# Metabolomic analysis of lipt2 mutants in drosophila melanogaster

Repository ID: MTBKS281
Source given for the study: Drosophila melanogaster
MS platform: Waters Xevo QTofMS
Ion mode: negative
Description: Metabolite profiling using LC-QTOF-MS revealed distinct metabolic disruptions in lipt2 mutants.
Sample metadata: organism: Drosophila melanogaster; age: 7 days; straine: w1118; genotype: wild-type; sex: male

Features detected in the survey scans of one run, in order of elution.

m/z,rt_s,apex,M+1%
238.989,199,1.6e1,-
137.893,199,1.3e1,-
226.999,199,2.5e1,-
254.968,199,1.6e1,-
245.041,199,1.5e1,-
617.067,199,8.1e0,-
173.170,200,1.2e1,-
132.903,200,4.1e0,-
100.932,200,3.0e0,-
762.969,201,1.5e1,-
208.985,201,1.1e1,-
328.998,201,7.1e0,-
246.935,201,2.3e1,-
103.006,201,2.3e1,-
590.952,201,1.6e1,-
762.945,201,1.2e1,-
203.095,201,5.1e0,-
228.969,202,2.9e1,-
116.929,202,2.2e1,-
456.903,202,1.3e1,-
219.040,203,1.8e1,-
454.904,203,1.0e1,-
80.978,203,5.1e0,-
158.994,204,2.0e1,-
170.835,204,1.8e1,-
118.970,204,6.1e0,-
197.807,204,4.1e0,-
142.972,206,3.0e1,-
119.035,206,2.0e1,-
289.028,206,1.0e1,-
74.943,207,2.1e1,-
94.927,207,7.1e0,-
127.003,208,3.0e1,-
192.954,208,7.1e0,-
101.022,208,5.1e0,-
92.931,208,2.0e1,-
157.994,208,1.4e1,-
134.943,208,1.3e1,-
204.093,208,1.2e1,-
258.759,208,3.0e0,-
110.901,209,2.9e1,-
184.832,209,6.1e0,-
162.850,209,3.0e0,-
226.995,210,1.3e1,-
231.983,210,4.1e0,-
132.946,211,2.4e1,-
134.898,211,2.3e1,-
266.970,211,1.9e1,-
128.963,212,1.8e1,-
202.990,213,1.3e1,-
197.813,213,2.9e1,-
181.073,213,1.0e1,-
152.995,214,2.7e1,-
199.809,214,1.3e1,-
164.958,214,1.1e1,-
135.024,215,5.7e0,-
114.059,215,5.0e0,-
145.016,215,2.0e0,-
303.055,215,2.0e1,-
257.821,215,5.1e0,-
170.833,218,1.5e1,-
132.949,219,2.8e1,-
134.941,220,1.5e1,-
116.931,220,1.2e1,-
259.029,220,9.1e0,-
74.939,220,5.1e0,-
128.957,220,1.4e1,-
137.898,220,3.0e0,-
242.966,221,6.1e0,-
137.898,222,3.0e0,-
118.923,222,2.4e1,-
114.060,222,8.1e0,-
192.960,222,6.7e0,-
118.971,222,5.2e0,-
365.045,223,1.0e1,-
102.954,223,8.1e0,-
119.035,224,2.6e1,-
303.055,224,2.0e1,22
168.840,224,1.6e1,-
61.988,225,4.1e0,-
170.906,225,4.1e0,-
118.927,225,2.9e1,-
157.997,225,1.7e1,-
134.945,226,1.3e1,-
130.946,226,9.1e0,-
242.086,226,5.1e0,-
120.034,226,3.0e0,-
128.960,227,1.2e1,-
181.074,228,1.2e1,-
102.960,228,7.1e0,-
178.864,228,2.0e0,-
160.935,229,1.4e1,-
92.931,229,9.8e0,-
87.010,229,9.1e0,-
242.965,229,5.1e0,-
103.042,229,3.0e0,-
74.943,229,1.1e1,-
60.018,229,8.1e0,-
201.104,229,5.1e0,-
134.894,231,2.8e1,-
170.831,231,1.8e1,-
300.046,231,1.6e1,-
135.897,231,6.1e0,-
128.004,231,3.0e0,-
96.968,232,1.2e1,-
114.052,232,8.1e0,-
200.094,233,2.6e1,-
202.990,233,1.4e1,-
144.972,234,5.1e0,-
100.937,235,1.3e1,-
197.809,235,1.3e1,-
89.027,235,1.1e1,-
118.969,235,6.1e0,-
116.973,236,2.0e1,-
118.926,236,2.7e1,-
120.930,236,8.1e0,-
105.017,236,3.0e0,-
282.089,237,8.1e0,-
254.962,238,6.1e0,-
170.917,238,3.0e0,-
96.972,239,1.1e1,-
242.975,239,2.0e0,-
158.709,239,2.0e0,-
173.096,241,3.1e1,-
136.891,241,1.9e1,-
168.839,241,1.4e1,-
171.007,241,1.0e1,-
118.972,241,6.1e0,-
172.833,242,1.3e1,-
282.083,242,1.0e1,-
118.923,243,2.9e1,-
170.836,243,1.9e1,-
96.968,243,1.3e1,-
250.025,243,1.2e1,-
147.062,243,7.1e0,-
130.054,243,3.0e0,-
160.937,244,1.5e1,-
172.836,245,1.4e1,-
130.948,245,1.4e1,-
92.930,245,1.3e1,-
159.942,246,6.1e0,-
128.959,247,1.6e1,-
202.094,248,2.5e1,-
116.929,248,1.8e1,-
202.988,248,1.6e1,-
94.930,248,1.0e1,-
337.081,249,1.7e1,-
119.036,250,1.9e1,-
258.767,250,3.0e0,-
116.973,250,2.0e1,-
74.941,250,1.3e1,-
429.120,251,3.0e0,-
101.933,251,2.0e0,-
195.808,252,1.0e1,-
94.930,253,1.0e1,-
96.976,253,9.1e0,-
89.027,253,8.8e0,-
219.046,253,8.1e0,-
74.944,253,1.7e1,-
142.022,253,1.2e1,-
144.974,253,1.0e1,-
118.972,253,9.1e0,-
255.822,253,5.1e0,-
202.093,254,2.4e1,-
134.943,255,1.9e1,-
60.020,255,4.1e0,-
125.050,255,2.0e0,-
119.037,255,1.8e1,-
192.955,257,9.1e0,-
170.838,257,1.5e1,-
202.097,258,2.1e1,-
136.888,259,7.1e0,-
118.929,260,2.9e1,-
194.957,260,4.1e0,-
134.945,260,1.8e1,-
142.017,261,1.5e1,-
157.994,262,2.0e1,-
178.945,262,4.1e0,-
135.904,262,3.0e0,-
202.987,262,1.8e1,-
195.815,262,1.0e1,-
112.892,262,6.1e0,-
61.021,262,3.0e0,-
74.942,263,1.6e1,-
92.932,263,1.1e1,-
192.959,263,8.4e0,-
120.931,263,6.1e0,-
102.959,264,9.1e0,-
133.049,264,6.1e0,-
234.973,264,5.1e0,-
312.936,264,2.0e0,-
322.045,265,2.1e1,-
89.028,265,7.7e0,-
352.946,265,7.1e0,-
155.864,265,4.1e0,-
142.021,266,1.3e1,-
257.821,266,6.1e0,-
110.903,267,2.4e1,-
197.807,267,1.2e1,-
168.837,267,1.4e1,-
160.938,267,1.2e1,-
144.976,267,9.1e0,-
96.973,267,9.1e0,-
130.946,268,2.3e1,-
156.101,268,4.1e0,-
242.084,269,5.1e0,-
176.827,269,3.0e0,-
298.999,270,4.1e0,-
336.968,270,4.1e0,-
103.040,270,4.1e0,-
157.995,271,2.3e1,-
118.972,271,9.7e0,-
128.960,272,2.5e1,-
117.022,273,6.1e0,-
100.934,274,2.2e1,-
170.830,274,1.9e1,-
158.934,274,4.3e0,-
131.942,274,4.1e0,-
137.893,275,6.1e0,-
197.033,276,6.1e0,-
101.031,276,3.0e0,-
179.840,276,3.0e0,-
255.822,276,8.1e0,-
220.994,276,4.1e0,-
128.958,277,1.6e1,-
202.094,277,1.1e1,-
73.030,277,2.0e0,-
134.940,279,1.4e1,-
195.813,279,1.4e1,-
74.943,279,1.0e1,-
114.057,279,5.0e0,-
169.840,279,4.1e0,-
234.976,279,2.0e0,-
197.811,280,1.5e1,-
116.973,281,2.2e1,-
116.929,281,1.9e1,-
180.864,281,4.4e0,-
112.986,281,1.7e1,-
218.002,282,4.1e0,-
254.972,283,1.0e1,-
120.924,283,5.1e0,-
117.019,284,9.1e0,-
114.934,284,3.0e0,-
118.923,285,2.3e1,-
170.836,285,2.0e1,-
174.828,285,6.1e0,-
199.804,285,8.1e0,-
352.946,285,7.1e0,-
101.022,285,2.0e0,-
172.830,286,1.7e1,-
100.937,286,1.5e1,-
128.960,286,1.5e1,-
61.023,286,2.0e0,-
167.838,287,2.0e0,-
136.895,288,9.1e0,-
194.947,288,4.1e0,-
114.053,288,4.1e0,-
142.021,288,1.1e1,-
197.811,289,1.8e1,-
96.967,289,7.1e0,-
160.937,290,2.9e1,-
200.095,290,2.1e1,-
116.927,290,1.7e1,-
88.012,290,1.3e1,-
162.934,290,9.1e0,-
254.967,290,8.1e0,-
158.988,291,2.7e1,-
117.018,291,1.0e1,-
60.020,291,7.7e0,-
110.900,292,2.2e1,-
184.988,292,1.2e1,-
338.931,292,4.1e0,-
244.786,292,4.1e0,-
195.814,292,1.0e1,-
170.969,292,8.1e0,-
132.944,293,2.8e1,-
118.927,293,2.5e1,-
119.034,293,1.9e1,-
157.989,293,1.6e1,-
134.944,293,1.6e1,-
144.970,294,1.2e1,-
240.970,294,9.1e0,-
234.977,294,5.1e0,-
89.023,295,1.3e1,-
136.889,295,6.6e0,-
120.927,295,6.2e0,-
219.044,295,6.1e0,-
174.837,295,1.1e1,-
118.968,295,8.4e0,-
132.948,296,3.0e1,-
202.091,296,1.4e1,-
116.975,297,1.6e1,-
217.057,297,1.3e1,-
257.820,297,5.1e0,-
314.982,297,7.1e0,-
114.053,297,5.1e0,-
200.097,299,2.3e1,-
157.995,299,2.2e1,-
117.021,299,6.1e0,-
125.048,299,3.4e0,-
160.935,299,2.4e1,-
119.034,299,2.0e1,-
195.810,299,1.0e1,-
134.940,300,1.2e1,-
255.824,300,6.1e0,-
101.935,300,5.1e0,-
89.026,302,1.2e1,-
118.925,302,2.6e1,-
116.928,302,1.4e1,-
168.831,303,6.1e0,-
74.940,304,6.1e0,-
200.102,304,1.7e1,-
144.974,304,9.1e0,-
96.974,304,5.1e0,-
224.979,306,5.1e0,-
142.022,307,1.3e1,-
221.000,307,1.1e1,-
108.900,308,2.2e1,-
147.279,308,1.9e1,-
202.983,308,1.9e1,-
199.801,308,1.0e1,-
134.892,310,2.6e1,-
215.050,310,5.1e0,-
181.842,310,3.0e0,-
89.020,311,7.1e0,-
271.935,311,3.0e0,-
464.110,311,1.8e1,-
136.894,311,1.7e1,-
60.018,311,8.1e0,-
147.322,311,5.1e0,-
96.928,311,2.0e0,-
112.988,312,1.8e1,-
61.992,313,2.0e0,-
130.945,313,2.4e1,-
110.901,313,2.3e1,-
172.834,313,9.1e0,-
170.835,313,9.1e0,-
74.947,315,1.1e1,-
100.931,316,1.8e1,-
197.807,316,1.4e1,-
200.097,316,1.4e1,-
219.045,316,9.1e0,-
133.053,317,1.5e1,-
94.929,318,7.1e0,-
87.010,318,1.5e1,-
183.045,318,1.3e1,-
149.067,318,8.0e0,-
336.960,319,5.1e0,-
103.042,319,4.1e0,-
61.987,319,3.0e0,-
156.099,319,3.0e0,-
157.996,320,2.1e1,-
242.963,320,5.1e0,-
116.972,321,1.9e1,-
133.049,321,1.2e1,-
89.027,321,1.2e1,-
74.941,321,8.1e0,-
73.030,321,6.1e0,-
102.958,322,1.2e1,-
143.980,322,6.1e0,-
99.046,322,4.1e0,-
112.991,323,1.3e1,-
114.057,324,4.0e0,-
170.080,324,3.0e0,-
87.007,325,1.4e1,-
120.924,325,7.1e0,-
119.035,325,1.9e1,-
74.939,325,5.1e0,-
134.981,325,2.0e0,-
60.019,326,8.1e0,-
96.971,326,7.1e0,-
112.042,327,2.5e1,-
156.103,327,5.1e0,-
306.987,327,3.6e0,-
118.979,328,7.7e0,-
178.946,328,6.1e0,-
125.041,328,3.0e0,-
134.893,329,2.8e1,-
172.829,329,9.1e0,-
100.935,330,2.7e1,-
228.166,330,9.1e0,-
195.807,330,8.1e0,-
201.021,330,7.1e0,-
100.934,330,1.9e1,-
110.901,331,2.5e1,-
144.975,331,8.1e0,-
254.965,332,8.1e0,-
112.896,332,8.0e0,-
336.970,332,3.0e0,-
61.991,332,2.0e0,-
153.866,332,2.0e0,-
136.891,332,1.7e1,-
168.837,332,7.1e0,-
197.039,332,5.7e0,-
128.002,332,4.7e0,-
162.936,332,4.5e0,-
103.041,332,4.1e0,-
87.009,334,1.5e1,-
128.958,334,2.4e1,-
200.099,334,2.4e1,-
